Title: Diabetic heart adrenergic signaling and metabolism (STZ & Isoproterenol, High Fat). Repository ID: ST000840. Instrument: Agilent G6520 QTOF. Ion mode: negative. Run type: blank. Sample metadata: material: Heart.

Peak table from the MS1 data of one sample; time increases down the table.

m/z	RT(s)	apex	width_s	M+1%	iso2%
116.963	1143	8.4e2	9	-	-
503.278	1143	8.0e2	49	-	-
297.824	1143	6.7e2	29	-	-
408.280	1144	8.2e2	26	-	-
145.051	1144	7.5e2	6	-	-
476.336	1144	5.8e2	10	-	-
299.819	1144	5.4e2	10	-	-
434.300	1145	8.0e2	11	-	-
147.029	1145	5.9e2	8	-	-
504.295	1145	5.8e2	5	-	-
330.918	1146	5.4e2	7	-	-
329.037	1147	9.7e2	6	-	-
152.988	1147	6.4e2	13	-	-
188.941	1147	6.4e2	3	-	-
693.976	1151	7.9e2	21	-	-
155.963	1151	7.1e2	8	-	-
408.295	1152	8.9e2	11	-	-
280.253	1152	6.1e2	7	-	-
136.040	1153	1.3e3	8	-	-
111.003	1153	1.3e3	4	-	-
159.028	1153	1.1e3	8	-	-
447.290	1153	8.1e2	8	-	-
435.296	1153	7.1e2	11	-	-
294.907	1153	6.2e2	7	-	-
230.933	1153	6.1e2	8	-	-
128.051	1154	1.3e3	8	-	-
319.995	1154	1.3e3	7	-	-
156.963	1154	8.3e2	7	-	-
118.029	1154	7.5e2	8	-	-
263.023	1154	6.4e2	9	-	-
260.937	1154	6.1e2	6	-	-
160.859	1154	5.7e2	6	-	-
364.252	1155	5.4e2	10	-	-
207.086	1156	1.3e3	7	-	-
603.968	1156	1.1e3	12	-	-
463.288	1156	8.4e2	8	-	-
390.273	1156	7.1e2	6	-	-
310.920	1157	1.3e3	7	-	-
116.976	1157	9.2e2	8	-	-
259.937	1157	8.5e2	9	-	-
